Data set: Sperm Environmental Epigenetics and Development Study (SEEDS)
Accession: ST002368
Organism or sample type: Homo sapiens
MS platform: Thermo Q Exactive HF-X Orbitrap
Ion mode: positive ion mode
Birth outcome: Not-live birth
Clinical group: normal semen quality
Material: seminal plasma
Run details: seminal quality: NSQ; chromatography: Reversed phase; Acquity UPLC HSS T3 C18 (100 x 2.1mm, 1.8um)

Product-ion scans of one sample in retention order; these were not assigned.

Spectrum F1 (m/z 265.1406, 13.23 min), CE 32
220.9934,100
202.9852,77
232.9964,64
84.9600,58
251.0081,47
236.9578,47
146.9755,42
227.9524,34
208.8832,33
237.9078,28
190.9860,27
96.9377,26
234.9628,24
67.9354,23
72.9272,22
232.9419,22
210.8848,20
81.0703,19

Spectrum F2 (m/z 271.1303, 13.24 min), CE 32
84.9602,100
271.1278,93
224.9571,71
180.9638,42
238.9684,42
211.9374,41
257.0349,37
224.8992,35
256.9071,33
242.9621,33
256.9719,32
95.0853,30
199.8740,29
160.9901,27
164.1222,27
210.9366,26
57.0709,22
197.0873,22

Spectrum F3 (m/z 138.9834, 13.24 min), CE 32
83.0604,100
64.9073,82
55.0799,80
64.0387,80

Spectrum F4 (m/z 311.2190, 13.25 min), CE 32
311.2232,100
215.0580,12
296.9161,11
279.2126,10
84.9601,9
80.9480,7
208.8832,6
236.8774,5
284.8839,5
173.0112,5
158.9954,5
96.9377,4
293.2126,4
265.1006,4
218.8681,4
189.0080,4
174.9890,4
143.0013,4

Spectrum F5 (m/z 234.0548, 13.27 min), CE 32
145.0505,100
202.0478,89
174.0526,66
220.0327,42
90.9478,33
84.9597,31
72.9370,31
156.0430,25
55.9348,25
142.9797,22
71.9287,21
132.9594,20
102.9481,19
173.0487,19
165.9921,19
190.0165,18
89.9401,16
56.9652,15

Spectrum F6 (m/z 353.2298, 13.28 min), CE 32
353.2297,100
353.4333,1
353.0231,1

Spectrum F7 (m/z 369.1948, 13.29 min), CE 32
369.1948,100
239.0968,5
241.0728,3
351.1820,3
221.0861,2
259.0864,2
257.1071,2
333.1723,2
229.0748,2
255.0929,2
223.0642,1
237.0794,1
199.0639,1
225.0796,1
211.0656,1
355.2055,1
187.0640,1
243.0885,1

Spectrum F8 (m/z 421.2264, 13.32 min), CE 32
421.2204,100
359.1898,90
377.1974,27
389.1720,16
403.2205,16
80.9486,13
385.1905,12
175.9795,10
154.9468,8
142.1181,7

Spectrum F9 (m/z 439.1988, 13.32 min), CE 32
377.1571,100
349.1696,99
421.2161,77
359.1901,75

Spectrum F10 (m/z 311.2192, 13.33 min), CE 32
311.2195,100
279.2131,2

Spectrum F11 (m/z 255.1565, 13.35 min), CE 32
84.9598,100
222.9939,53
213.0099,48
241.0040,34
208.9786,33
226.9843,27
194.9997,24
164.9894,19
240.9386,15
139.0732,14
190.9679,12
146.9784,11
196.9199,11
231.0211,10
183.0004,10
196.9575,9
80.9476,8
168.9251,7

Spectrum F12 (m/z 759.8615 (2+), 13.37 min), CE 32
598.8917,100
439.9174,45
599.8923,37
757.8615,24
584.9025,13
600.8913,12
596.8962,11
440.9225,11
435.9176,10
437.9328,10
920.8433,10
302.7920,8
612.8856,8
405.8731,8
613.8855,8
273.7958,7
377.8811,7
743.8519,6
